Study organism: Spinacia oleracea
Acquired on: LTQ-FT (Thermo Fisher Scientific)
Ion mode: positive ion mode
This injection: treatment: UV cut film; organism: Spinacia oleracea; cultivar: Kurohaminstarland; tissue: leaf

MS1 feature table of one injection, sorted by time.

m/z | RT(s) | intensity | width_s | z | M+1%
637.214 | 1341 | 3.9e4 | 9 | 1 | 27
497.312 | 1347 | 4.8e4 | 8 | 1 | 26
479.301 | 1347 | 4.1e4 | 8 | - | -
949.262 | 1349 | 8.4e5 | 8 | 1 | 42
474.630 | 1349 | 3.6e4 | 8 | - | -
841.352 | 1351 | 3.7e4 | 8 | - | -
979.270 | 1361 | 3.6e6 | 10 | 1 | 36
489.635 | 1361 | 1.9e5 | 8 | 2 | 34
996.302 | 1361 | 4.5e4 | 10 | 1 | 46
326.430 | 1361 | 4.2e4 | 8 | - | -
847.232 | 1361 | 4.0e4 | 10 | 1 | 35
326.434 | 1361 | 3.7e4 | 10 | - | -
1281.580 | 1365 | 4.4e4 | 8 | 1 | 61
841.352 | 1367 | 2.5e5 | 8 | 1 | 47
1105.509 | 1369 | 4.3e4 | 8 | 1 | 53
495.114 | 1371 | 1.5e5 | 7 | 1 | 21
252.087 | 1374 | 5.6e4 | 9 | - | -
609.219 | 1374 | 4.3e4 | 7 | - | -
455.192 | 1376 | 1.3e5 | 9 | 1 | 25
803.205 | 1376 | 1.2e5 | 13 | 1 | 37
490.229 | 1376 | 5.1e4 | 9 | - | -
457.207 | 1380 | 9.5e4 | 7 | 1 | 21
425.093 | 1385 | 3.5e4 | 7 | - | -
833.215 | 1389 | 4.4e5 | 8 | 1 | 38
633.240 | 1391 | 7.3e4 | 11 | 1 | 30
1091.495 | 1391 | 5.2e4 | 8 | 1 | 55
839.337 | 1394 | 9.0e4 | 10 | 1 | 48
235.181 | 1400 | 1.2e5 | 20 | - | -
1281.578 | 1402 | 5.9e5 | 8 | 1 | 67
589.193 | 1402 | 5.2e5 | 11 | 1 | 27
1282.081 | 1402 | 9.8e4 | 8 | 1 | 38
1298.606 | 1402 | 5.7e4 | 8 | 1 | 46
827.409 | 1402 | 5.3e4 | 11 | 1 | 50
1135.521 | 1402 | 4.4e4 | 8 | 1 | 55
519.333 | 1402 | 4.2e4 | 11 | 1 | 26
624.230 | 1402 | 3.2e4 | 8 | 1 | 32
1083.358 | 1405 | 8.1e4 | 9 | 1 | 57
695.365 | 1405 | 5.9e4 | 11 | 1 | 34
467.159 | 1407 | 1.1e5 | 9 | 1 | 19
1149.536 | 1407 | 8.9e4 | 11 | 1 | 59
979.274 | 1407 | 7.3e4 | 9 | 1 | 41
933.312 | 1407 | 5.7e4 | 9 | - | -
769.402 | 1407 | 3.8e4 | 6 | - | -
591.208 | 1411 | 7.5e4 | 8 | 1 | 35
609.219 | 1415 | 1.3e5 | 9 | 1 | 32
1177.494 | 1422 | 3.2e4 | 8 | 1 | 57
827.408 | 1426 | 1.7e5 | 8 | 1 | 44
1119.526 | 1426 | 1.1e5 | 8 | 1 | 59
973.467 | 1426 | 5.5e4 | 8 | 1 | 54
431.192 | 1428 | 2.2e5 | 10 | 1 | 23
695.294 | 1428 | 6.5e4 | 10 | 1 | 40
448.218 | 1428 | 5.5e4 | 10 | 1 | 22
473.203 | 1432 | 8.1e4 | 10 | 1 | 26
721.283 | 1432 | 3.2e4 | 8 | - | -
1251.568 | 1434 | 2.4e5 | 10 | 1 | 67
291.098 | 1436 | 1.8e5 | 10 | 1 | 12
235.181 | 1436 | 1.4e5 | 120 | 1 | 15
695.365 | 1436 | 7.8e4 | 10 | 1 | 38
519.333 | 1436 | 3.3e4 | 10 | - | -
817.220 | 1442 | 4.3e5 | 8 | 1 | 38
811.920 | 1447 | 3.6e4 | 36 | - | -
855.403 | 1447 | 3.5e4 | 10 | 1 | 45
873.414 | 1451 | 4.9e4 | 8 | 1 | 37
847.229 | 1453 | 1.8e6 | 8 | 1 | 37
235.181 | 1453 | 1.1e5 | 12 | - | -
423.614 | 1453 | 7.8e4 | 8 | 2 | 28
1083.360 | 1453 | 3.4e4 | 8 | 1 | 49
509.130 | 1455 | 3.9e4 | 10 | - | -
915.460 | 1455 | 3.2e4 | 8 | 1 | 47
817.221 | 1457 | 1.4e5 | 8 | 1 | 35
677.283 | 1465 | 1.1e5 | 7 | 1 | 35
592.204 | 1467 | 8.3e4 | 9 | 1 | 26
235.181 | 1472 | 9.5e4 | 15 | 1 | 21
979.450 | 1474 | 4.2e4 | 23 | 2 | 89
527.077 | 1474 | 3.7e4 | 13 | 2 | 43
696.110 | 1476 | 5.5e4 | 11 | 2 | 54
715.083 | 1478 | 9.2e4 | 15 | 1 | 35
694.163 | 1480 | 5.2e4 | 15 | 1 | 34
655.152 | 1480 | 4.6e4 | 10 | 1 | 34
1053.149 | 1480 | 3.3e4 | 11 | 1 | 40
947.346 | 1480 | 3.2e4 | 19 | 1 | 47
1001.460 | 1486 | 6.3e4 | 9 | 1 | 54
847.231 | 1486 | 3.3e4 | 9 | 1 | 40
380.033 | 1491 | 6.0e4 | 314 | - | -
540.613 | 1495 | 3.7e4 | 25 | 3 | 79
577.757 | 1498 | 5.3e4 | 7 | 2 | 76
913.480 | 1498 | 4.7e4 | 7 | 1 | 47
455.353 | 1498 | 3.8e4 | 7 | 1 | 27
261.554 | 1501 | 7.8e4 | 7 | 2 | 25
235.181 | 1503 | 1.3e5 | 7 | - | -
174.372 | 1503 | 9.4e4 | 5 | 3 | 20
614.281 | 1503 | 3.7e4 | 7 | - | -
523.108 | 1505 | 4.6e6 | 10 | 1 | 20
1045.213 | 1505 | 8.0e5 | 8 | 1 | 45
261.554 | 1505 | 1.7e5 | 7 | - | -
803.134 | 1505 | 1.1e5 | 10 | 2 | 69
542.083 | 1505 | 9.2e4 | 12 | 2 | 51
261.557 | 1505 | 4.8e4 | 10 | 2 | 24
1064.187 | 1505 | 4.2e4 | 8 | 2 | 76
691.067 | 1505 | 4.1e4 | 25 | - | -
363.085 | 1505 | 3.5e4 | 13 | 2 | 26
552.858 | 1505 | 3.4e4 | 21 | - | -
614.286 | 1506 | 4.1e4 | 16 | - | -
1131.387 | 1506 | 3.3e4 | 13 | 1 | 57
342.571 | 1508 | 3.7e4 | 12 | - | -
679.299 | 1513 | 1.6e5 | 6 | 1 | 35
235.181 | 1516 | 1.3e5 | 18 | 1 | 18
679.298 | 1534 | 1.4e6 | 8 | 1 | 34
379.640 | 1534 | 9.4e4 | 9 | 2 | 50
698.272 | 1534 | 6.2e4 | 6 | 2 | 88
339.648 | 1534 | 4.5e4 | 8 | 2 | 29
507.114 | 1546 | 2.5e5 | 8 | 1 | 24
349.579 | 1554 | 4.4e4 | 15 | 2 | 32
691.032 | 1554 | 3.2e4 | 7 | - | -
1073.242 | 1555 | 1.1e6 | 9 | 1 | 53
268.562 | 1555 | 1.8e5 | 9 | - | -
537.112 | 1555 | 1.6e5 | 10 | 1 | 29
235.181 | 1555 | 1.5e5 | 33 | - | -
1111.191 | 1555 | 6.4e4 | 9 | 1 | 54
536.619 | 1555 | 5.1e4 | 9 | - | -
1145.402 | 1555 | 5.0e4 | 14 | 1 | 65
824.158 | 1555 | 3.7e4 | 9 | 2 | 62
1092.218 | 1555 | 3.5e4 | 9 | 2 | 123
537.124 | 1557 | 4.7e6 | 9 | 1 | 21
179.044 | 1557 | 1.0e5 | 9 | - | -
556.099 | 1557 | 8.9e4 | 12 | 2 | 55
1073.191 | 1557 | 7.2e4 | 9 | 1 | 52
268.565 | 1557 | 5.5e4 | 9 | 2 | 17
691.054 | 1557 | 3.3e4 | 22 | - | -
235.181 | 1559 | 1.3e5 | 17 | 1 | 16
614.263 | 1559 | 3.8e4 | 12 | - | -
552.838 | 1559 | 3.2e4 | 9 | - | -
789.758 | 1559 | 3.1e4 | 10 | - | -
572.265 | 1564 | 7.8e4 | 7 | 1 | 28
659.273 | 1564 | 3.5e4 | 9 | 1 | 39
677.283 | 1566 | 3.6e5 | 9 | 1 | 36
693.278 | 1566 | 3.5e4 | 10 | 1 | 37
1397.625 | 1587 | 9.2e4 | 9 | 1 | 68
718.289 | 1587 | 7.7e4 | 7 | 2 | 69
765.299 | 1592 | 1.0e5 | 7 | 1 | 42
1265.583 | 1594 | 4.5e4 | 9 | 1 | 63
677.355 | 1600 | 3.3e4 | 7 | - | -
1118.726 | 1601 | 4.3e4 | 96 | - | -
1119.729 | 1608 | 3.2e4 | 133 | - | -
235.181 | 1610 | 1.3e5 | 9 | 1 | 17
1265.583 | 1616 | 5.8e5 | 11 | 1 | 65
1266.086 | 1616 | 1.0e5 | 9 | 1 | 31
1282.611 | 1616 | 8.1e4 | 11 | 1 | 58
679.370 | 1616 | 4.5e4 | 11 | 1 | 44
1119.526 | 1616 | 4.2e4 | 9 | 1 | 53
1103.531 | 1616 | 3.6e4 | 11 | 1 | 66
235.181 | 1621 | 1.4e5 | 31 | - | -
1133.541 | 1626 | 1.5e5 | 8 | 1 | 59
1150.567 | 1626 | 3.4e4 | 8 | 1 | 51
807.347 | 1626 | 3.3e4 | 8 | 1 | 47
1367.616 | 1636 | 1.8e5 | 9 | 1 | 72
1384.643 | 1636 | 3.2e4 | 9 | 1 | 61
1089.514 | 1638 | 4.0e4 | 9 | 1 | 45
235.181 | 1641 | 1.3e5 | 9 | - | -
1103.530 | 1645 | 3.2e4 | 11 | 1 | 64
1235.574 | 1647 | 9.0e4 | 9 | 1 | 65
932.497 | 1649 | 8.0e4 | 18 | - | -
932.353 | 1649 | 5.7e4 | 14 | - | -
932.926 | 1649 | 4.7e4 | 12 | - | -
1087.578 | 1649 | 4.2e4 | 12 | 2 | 67
932.639 | 1650 | 6.5e4 | 16 | - | -
932.783 | 1650 | 5.8e4 | 14 | - | -
1087.912 | 1650 | 3.9e4 | 14 | - | -
932.210 | 1652 | 4.2e4 | 16 | 1 | 37
521.093 | 1657 | 2.4e6 | 10 | 1 | 20
1041.182 | 1657 | 4.6e5 | 9 | 1 | 51
260.546 | 1657 | 9.1e4 | 10 | - | -
173.700 | 1657 | 4.3e4 | 9 | 3 | 21
1103.530 | 1667 | 8.7e4 | 15 | 1 | 69
812.416 | 1667 | 3.9e4 | 15 | 1 | 27
957.472 | 1667 | 3.3e4 | 15 | 1 | 55
1235.573 | 1673 | 5.3e5 | 10 | 1 | 69
679.370 | 1673 | 6.3e4 | 13 | 1 | 38
1236.076 | 1673 | 6.2e4 | 8 | 1 | 34
1252.601 | 1673 | 5.5e4 | 12 | 1 | 58
679.370 | 1684 | 6.9e4 | 9 | 1 | 34
1103.529 | 1686 | 1.6e5 | 9 | 1 | 61
1120.558 | 1686 | 4.4e4 | 9 | 1 | 51
825.429 | 1686 | 3.6e4 | 9 | 1 | 51
235.181 | 1697 | 1.3e5 | 9 | - | -
235.181 | 1704 | 1.4e5 | 17 | - | -
505.098 | 1706 | 3.1e5 | 8 | 1 | 23
1039.203 | 1709 | 4.9e4 | 6 | 1 | 53
1143.387 | 1712 | 3.2e4 | 13 | 1 | 66
535.108 | 1714 | 2.1e6 | 10 | 1 | 23
1069.211 | 1714 | 4.4e5 | 9 | 1 | 48
267.554 | 1714 | 7.5e4 | 10 | - | -
178.372 | 1714 | 4.1e4 | 7 | 3 | 18
235.181 | 1722 | 1.3e5 | 10 | - | -
235.181 | 1734 | 1.4e5 | 15 | - | -
1409.627 | 1739 | 6.1e4 | 9 | 1 | 68
600.296 | 1741 | 9.5e4 | 9 | 1 | 26
969.151 | 1741 | 7.2e4 | 16 | 1 | 37
968.951 | 1741 | 3.9e4 | 14 | - | -
807.793 | 1743 | 2.3e5 | 14 | 3 | 115
